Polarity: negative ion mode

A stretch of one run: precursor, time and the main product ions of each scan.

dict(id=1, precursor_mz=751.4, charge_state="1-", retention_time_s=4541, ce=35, ions=[(509.1, 7), (518.8, 6), (550.8, 8), (579.0, 28), (580.0, 8), (620.9, 87), (621.9, 17), (662.9, 100), (664.0, 29), (703.5, 18), (704.8, 37), (705.5, 21), (706.3, 8), (707.5, 10)])

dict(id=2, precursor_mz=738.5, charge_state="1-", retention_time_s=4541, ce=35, ions=[(279.2, 100), (280.3, 20), (476.3, 20)])

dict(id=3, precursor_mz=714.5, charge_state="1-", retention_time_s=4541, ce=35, ions=[(255.3, 37), (277.2, 14), (278.5, 7), (279.3, 100), (280.3, 18), (452.3, 18), (461.4, 6)])

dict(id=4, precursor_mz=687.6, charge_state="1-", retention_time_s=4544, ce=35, ions=[(641.5, 100), (642.5, 20)])

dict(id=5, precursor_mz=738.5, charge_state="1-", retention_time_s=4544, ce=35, ions=[(279.1, 100), (280.3, 11), (476.2, 15)])

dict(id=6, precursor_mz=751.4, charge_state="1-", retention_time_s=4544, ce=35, ions=[(407.0, 5), (466.9, 12), (493.2, 4), (508.7, 5), (536.7, 6), (561.0, 5), (579.0, 32), (580.2, 7), (621.0, 81), (621.9, 12), (662.9, 100), (664.1, 49), (703.4, 46), (704.7, 43), (705.4, 76), (706.4, 35), (707.3, 20), (708.4, 11)])

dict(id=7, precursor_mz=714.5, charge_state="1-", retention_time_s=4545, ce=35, ions=[(255.3, 28), (256.3, 4), (277.2, 11), (279.2, 100), (280.3, 15), (452.1, 24), (699.5, 7)])

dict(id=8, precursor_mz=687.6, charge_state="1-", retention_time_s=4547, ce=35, ions=[(641.5, 100), (642.6, 20)])

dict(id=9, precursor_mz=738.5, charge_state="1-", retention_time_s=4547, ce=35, ions=[(279.2, 100), (280.3, 16), (476.2, 17)])

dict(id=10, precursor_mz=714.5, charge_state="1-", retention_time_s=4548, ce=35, ions=[(255.2, 26), (277.2, 12), (279.2, 100), (280.3, 13), (452.3, 10), (699.5, 6)])

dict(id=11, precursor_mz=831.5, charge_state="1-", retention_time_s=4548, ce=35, ions=[(240.9, 14), (255.3, 28), (277.2, 12), (297.2, 9), (315.1, 5), (391.2, 50), (413.1, 9), (553.2, 100), (554.3, 18), (571.2, 26), (572.3, 6), (575.1, 26), (576.1, 5), (577.3, 6), (669.1, 6), (710.9, 5), (728.6, 6), (813.2, 6)])

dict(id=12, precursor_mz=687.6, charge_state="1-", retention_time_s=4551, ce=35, ions=[(641.5, 100), (642.6, 18)])

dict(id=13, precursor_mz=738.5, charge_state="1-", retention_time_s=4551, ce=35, ions=[(279.2, 100), (280.2, 14), (476.1, 18), (477.1, 5)])

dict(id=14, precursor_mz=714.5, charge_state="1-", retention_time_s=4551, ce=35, ions=[(255.2, 37), (256.3, 7), (277.2, 22), (279.2, 100), (280.2, 14), (452.3, 16), (453.4, 5), (699.5, 6)])

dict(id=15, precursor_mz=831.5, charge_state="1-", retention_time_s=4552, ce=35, ions=[(241.0, 6), (255.2, 29), (277.2, 12), (391.1, 44), (392.3, 7), (409.3, 6), (553.3, 100), (554.2, 26), (571.3, 23), (575.2, 28), (576.5, 8), (577.5, 8), (578.3, 7), (593.3, 7), (710.9, 7), (728.5, 9), (775.5, 10), (815.4, 7)])

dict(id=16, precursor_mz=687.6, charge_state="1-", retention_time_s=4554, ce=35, ions=[(641.5, 100), (642.5, 20)])

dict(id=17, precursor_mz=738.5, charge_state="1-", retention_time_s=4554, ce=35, ions=[(279.2, 100), (280.1, 15), (476.2, 13)])

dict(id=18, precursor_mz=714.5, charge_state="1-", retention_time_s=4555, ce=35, ions=[(255.2, 44), (277.1, 13), (278.5, 8), (279.2, 100), (280.3, 17), (452.2, 29), (453.2, 5), (667.4, 5), (699.6, 6)])

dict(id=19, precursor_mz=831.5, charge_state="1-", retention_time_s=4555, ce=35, ions=[(241.0, 13), (255.2, 31), (277.3, 12), (278.2, 6), (297.1, 12), (391.2, 53), (409.2, 4), (413.2, 5), (553.3, 100), (554.3, 13), (571.1, 15), (575.1, 18), (576.0, 6), (577.4, 6), (669.1, 5), (728.7, 14), (775.9, 5), (815.7, 6)])

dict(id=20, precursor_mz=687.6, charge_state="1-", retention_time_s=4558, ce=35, ions=[(641.5, 100), (642.6, 21)])

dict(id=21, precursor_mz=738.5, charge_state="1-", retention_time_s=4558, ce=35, ions=[(279.2, 100), (280.2, 15), (476.1, 12)])

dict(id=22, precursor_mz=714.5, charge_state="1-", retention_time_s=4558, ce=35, ions=[(255.2, 25), (277.2, 12), (279.2, 100), (280.3, 16), (452.2, 16), (453.2, 5), (699.5, 7)])

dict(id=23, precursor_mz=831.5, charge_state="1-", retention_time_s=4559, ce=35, ions=[(241.1, 15), (255.2, 38), (277.2, 12), (297.0, 12), (391.2, 48), (392.3, 5), (412.9, 9), (553.2, 100), (554.3, 25), (571.3, 17), (575.3, 16), (577.5, 7), (593.1, 7), (669.2, 6), (728.9, 14), (783.7, 6), (815.4, 10), (816.4, 5)])

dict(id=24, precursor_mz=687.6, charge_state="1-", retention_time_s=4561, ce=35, ions=[(641.5, 100), (642.6, 25)])

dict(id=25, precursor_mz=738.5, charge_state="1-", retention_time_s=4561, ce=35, ions=[(277.2, 4), (279.2, 100), (280.3, 14), (476.3, 14)])

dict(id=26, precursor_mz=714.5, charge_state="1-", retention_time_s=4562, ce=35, ions=[(255.3, 31), (256.4, 5), (277.3, 15), (279.2, 100), (280.2, 14), (452.2, 15), (699.5, 9)])

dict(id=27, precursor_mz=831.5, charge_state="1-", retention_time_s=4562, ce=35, ions=[(241.0, 24), (255.2, 51), (277.2, 15), (296.9, 20), (391.2, 76), (392.3, 8), (413.1, 17), (553.2, 100), (554.3, 34), (571.3, 24), (572.2, 8), (575.3, 36), (577.3, 20), (578.3, 7), (669.1, 8), (728.7, 14), (775.5, 7), (786.4, 12)])

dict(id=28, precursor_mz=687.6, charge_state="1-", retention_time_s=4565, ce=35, ions=[(641.5, 100), (642.5, 19)])

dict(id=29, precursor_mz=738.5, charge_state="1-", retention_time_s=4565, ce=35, ions=[(279.2, 100), (280.3, 15), (476.1, 17)])

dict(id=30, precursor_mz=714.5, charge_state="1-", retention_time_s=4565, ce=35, ions=[(255.1, 38), (277.2, 19), (279.1, 100), (280.1, 17), (452.3, 23), (461.4, 5), (699.4, 5)])

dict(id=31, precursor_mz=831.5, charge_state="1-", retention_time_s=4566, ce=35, ions=[(241.0, 22), (255.2, 49), (277.1, 16), (297.1, 13), (391.2, 50), (392.2, 15), (413.1, 15), (553.2, 100), (554.2, 24), (571.2, 31), (575.3, 41), (577.3, 19), (711.2, 10), (712.2, 7), (728.8, 11), (769.4, 9), (775.5, 12), (815.6, 8)])

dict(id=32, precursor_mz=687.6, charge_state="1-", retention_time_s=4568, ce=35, ions=[(641.5, 100), (642.6, 22)])

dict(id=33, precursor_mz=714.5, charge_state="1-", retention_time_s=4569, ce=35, ions=[(255.2, 32), (277.2, 21), (279.2, 100), (280.2, 23), (452.2, 21), (453.3, 8), (699.5, 9)])

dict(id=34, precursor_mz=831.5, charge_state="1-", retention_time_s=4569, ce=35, ions=[(241.0, 12), (255.3, 20), (256.2, 6), (277.2, 13), (297.0, 9), (391.1, 44), (392.2, 12), (413.0, 7), (553.2, 100), (554.2, 16), (571.4, 14), (572.3, 6), (575.3, 23), (576.3, 8), (710.8, 9), (728.7, 16), (775.5, 9), (815.6, 11)])

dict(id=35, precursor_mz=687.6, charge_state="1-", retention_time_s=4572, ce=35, ions=[(641.5, 100), (642.5, 19)])

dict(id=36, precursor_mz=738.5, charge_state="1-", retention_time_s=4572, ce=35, ions=[(279.2, 100), (280.3, 20), (476.2, 16)])

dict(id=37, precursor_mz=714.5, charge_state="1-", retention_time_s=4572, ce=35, ions=[(255.2, 35), (277.3, 15), (278.6, 6), (279.2, 100), (280.2, 12), (452.2, 18), (461.3, 4), (699.5, 5)])

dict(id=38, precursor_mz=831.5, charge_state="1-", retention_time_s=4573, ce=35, ions=[(241.0, 12), (255.3, 37), (277.2, 15), (297.1, 9), (391.2, 47), (392.2, 8), (413.1, 9), (414.1, 6), (553.2, 100), (554.2, 18), (571.4, 17), (572.6, 6), (575.2, 32), (577.3, 15), (728.6, 17), (775.6, 5), (783.1, 6), (785.1, 6)])

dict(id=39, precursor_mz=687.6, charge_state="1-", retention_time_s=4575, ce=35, ions=[(641.5, 100), (642.6, 22)])

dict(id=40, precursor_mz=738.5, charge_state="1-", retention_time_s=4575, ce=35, ions=[(279.2, 100), (280.3, 19), (476.2, 13)])

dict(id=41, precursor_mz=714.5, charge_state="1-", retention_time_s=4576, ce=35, ions=[(255.1, 29), (277.3, 16), (278.2, 5), (279.2, 100), (280.3, 15), (452.1, 12), (453.2, 6), (669.5, 6), (699.5, 6)])

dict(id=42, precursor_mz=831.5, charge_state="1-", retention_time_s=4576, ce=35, ions=[(241.0, 10), (255.2, 52), (277.1, 16), (297.0, 9), (391.0, 62), (409.3, 7), (553.2, 100), (554.1, 16), (571.2, 17), (575.2, 28), (578.2, 12), (728.1, 7), (728.9, 8), (730.0, 9), (783.5, 9), (813.4, 7), (815.7, 13), (816.9, 7)])

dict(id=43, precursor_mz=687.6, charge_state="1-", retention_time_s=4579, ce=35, ions=[(641.5, 100), (642.5, 19)])

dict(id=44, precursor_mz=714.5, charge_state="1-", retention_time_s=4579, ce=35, ions=[(255.2, 46), (256.2, 6), (277.2, 31), (279.2, 100), (280.3, 16), (452.2, 30), (453.0, 5), (461.3, 6), (669.3, 7), (699.5, 13)])

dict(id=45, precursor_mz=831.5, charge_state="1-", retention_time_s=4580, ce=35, ions=[(240.9, 18), (255.1, 37), (277.2, 22), (297.1, 16), (391.1, 62), (392.2, 12), (553.2, 100), (554.1, 10), (571.1, 18), (572.1, 12), (575.3, 27), (577.2, 23), (711.0, 15), (728.6, 15), (775.5, 14), (783.3, 12), (785.6, 12), (815.6, 11)])

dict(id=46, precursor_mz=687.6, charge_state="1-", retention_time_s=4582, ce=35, ions=[(641.4, 100), (642.6, 25)])

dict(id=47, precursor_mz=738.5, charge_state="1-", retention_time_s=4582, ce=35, ions=[(279.2, 100), (280.2, 17), (476.2, 13)])

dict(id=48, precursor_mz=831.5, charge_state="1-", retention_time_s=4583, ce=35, ions=[(240.9, 22), (255.3, 34), (277.2, 15), (297.1, 14), (391.2, 48), (553.2, 100), (554.2, 18), (571.4, 18), (575.3, 21), (577.4, 12), (593.2, 12), (711.3, 12), (728.9, 32), (768.3, 9), (788.5, 9), (815.6, 11), (816.7, 9), (817.6, 11)])

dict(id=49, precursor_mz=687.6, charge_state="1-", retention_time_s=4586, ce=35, ions=[(641.5, 100), (642.6, 21)])

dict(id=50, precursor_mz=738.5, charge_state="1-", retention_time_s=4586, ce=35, ions=[(279.2, 100), (280.2, 17), (476.3, 18)])

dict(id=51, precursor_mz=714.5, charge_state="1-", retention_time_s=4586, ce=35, ions=[(255.1, 36), (277.2, 18), (279.1, 100), (280.2, 13), (452.2, 17), (669.2, 7), (699.5, 12)])

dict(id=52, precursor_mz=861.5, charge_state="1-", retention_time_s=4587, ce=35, ions=[(579.1, 33), (631.9, 24), (725.5, 63), (768.3, 45), (770.7, 43), (773.1, 29), (775.4, 39), (783.4, 29), (792.6, 65), (793.3, 29), (813.8, 46), (814.6, 90), (815.6, 96), (816.2, 28), (818.4, 27), (843.0, 100), (843.6, 30), (861.8, 49)])

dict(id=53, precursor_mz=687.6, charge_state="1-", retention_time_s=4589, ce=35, ions=[(641.5, 100), (642.6, 24)])

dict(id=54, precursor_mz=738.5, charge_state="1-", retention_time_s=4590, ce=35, ions=[(279.2, 100), (280.3, 13), (476.2, 17)])

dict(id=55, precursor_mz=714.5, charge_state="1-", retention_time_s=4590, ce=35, ions=[(255.1, 31), (256.2, 7), (277.2, 27), (278.1, 6), (279.2, 100), (280.3, 18), (452.2, 20), (666.9, 5), (667.6, 5), (699.4, 11)])

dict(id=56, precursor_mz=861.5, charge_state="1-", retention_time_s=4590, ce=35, ions=[(279.1, 18), (576.2, 27), (581.2, 19), (597.5, 19), (713.3, 13), (720.8, 16), (741.2, 19), (754.5, 11), (770.3, 38), (772.4, 11), (778.5, 17), (791.5, 13), (793.8, 43), (814.3, 100), (815.2, 43), (815.9, 16), (818.4, 12), (845.0, 18)])

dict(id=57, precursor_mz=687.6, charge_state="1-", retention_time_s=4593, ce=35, ions=[(641.5, 100), (642.6, 22)])

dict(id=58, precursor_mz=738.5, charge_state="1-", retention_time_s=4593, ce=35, ions=[(279.2, 100), (280.2, 16), (476.1, 13)])

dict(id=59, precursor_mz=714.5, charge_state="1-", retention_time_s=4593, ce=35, ions=[(255.3, 30), (256.2, 7), (277.1, 19), (278.1, 5), (279.2, 100), (280.3, 18), (452.2, 18), (453.2, 5), (461.3, 5), (667.3, 7), (669.6, 6), (699.6, 7)])

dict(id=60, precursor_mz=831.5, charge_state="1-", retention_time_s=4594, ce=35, ions=[(241.0, 25), (255.3, 41), (277.2, 14), (297.1, 37), (391.2, 65), (392.3, 11), (553.2, 100), (554.3, 21), (571.3, 20), (575.3, 22), (578.4, 23), (710.8, 11), (728.3, 17), (729.0, 30), (775.6, 17), (786.5, 22), (815.8, 21), (816.5, 15)])

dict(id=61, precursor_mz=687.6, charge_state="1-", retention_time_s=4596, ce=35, ions=[(641.5, 100), (642.5, 21)])

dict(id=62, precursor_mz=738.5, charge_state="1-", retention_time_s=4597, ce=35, ions=[(279.2, 100), (280.2, 15), (476.1, 13)])

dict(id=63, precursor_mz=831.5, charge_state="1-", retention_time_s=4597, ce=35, ions=[(241.0, 17), (255.2, 38), (277.2, 14), (297.1, 25), (391.3, 69), (392.0, 13), (413.0, 25), (553.2, 100), (554.2, 20), (571.3, 31), (575.2, 36), (576.0, 9), (577.2, 14), (728.8, 36), (775.4, 18), (783.2, 12), (786.6, 10), (815.7, 21)])

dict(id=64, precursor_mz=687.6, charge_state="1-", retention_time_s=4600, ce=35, ions=[(641.5, 100), (642.5, 20)])

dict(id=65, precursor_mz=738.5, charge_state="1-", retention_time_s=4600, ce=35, ions=[(279.2, 100), (280.3, 12), (476.2, 17)])

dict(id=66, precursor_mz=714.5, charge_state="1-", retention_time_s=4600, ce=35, ions=[(255.2, 21), (277.1, 19), (279.2, 100), (280.2, 16), (452.2, 16), (569.4, 8), (699.6, 6)])

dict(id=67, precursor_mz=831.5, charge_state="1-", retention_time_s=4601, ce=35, ions=[(240.9, 16), (255.3, 50), (277.2, 30), (296.9, 29), (391.2, 100), (413.1, 15), (553.2, 92), (554.2, 24), (571.2, 14), (574.8, 10), (575.4, 25), (576.3, 9), (577.5, 27), (728.5, 42), (769.3, 10), (775.6, 10), (787.5, 10), (815.8, 13)])

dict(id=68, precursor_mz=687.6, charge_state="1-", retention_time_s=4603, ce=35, ions=[(641.5, 100), (642.6, 23)])

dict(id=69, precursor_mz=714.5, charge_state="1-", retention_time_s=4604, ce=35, ions=[(255.2, 39), (256.4, 8), (277.2, 24), (279.1, 100), (280.1, 15), (452.2, 19), (453.4, 7), (461.3, 6), (667.1, 6), (668.0, 5), (669.5, 9), (699.5, 16)])

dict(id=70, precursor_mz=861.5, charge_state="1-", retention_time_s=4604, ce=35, ions=[(503.3, 29), (576.8, 31), (659.1, 48), (735.8, 79), (773.4, 33), (775.3, 49), (791.3, 100), (793.5, 61), (794.5, 73), (803.6, 29), (813.3, 78), (814.5, 78), (815.6, 76), (817.3, 59), (841.0, 72), (843.0, 62), (844.4, 32), (846.4, 46)])

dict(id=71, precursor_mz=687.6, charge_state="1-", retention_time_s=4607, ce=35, ions=[(641.5, 100), (642.6, 22)])

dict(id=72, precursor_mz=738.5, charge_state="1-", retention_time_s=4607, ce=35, ions=[(279.2, 100), (280.2, 12), (476.3, 15)])

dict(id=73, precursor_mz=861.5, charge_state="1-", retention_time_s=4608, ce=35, ions=[(405.2, 23), (517.4, 16), (589.8, 10), (632.4, 18), (639.4, 13), (699.2, 14), (730.2, 16), (740.6, 43), (766.4, 19), (772.2, 24), (792.2, 34), (793.9, 13), (800.1, 17), (813.1, 27), (814.3, 100), (815.1, 50), (816.5, 21), (843.3, 21)])

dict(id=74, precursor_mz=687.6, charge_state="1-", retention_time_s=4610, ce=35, ions=[(641.5, 100), (642.5, 19)])
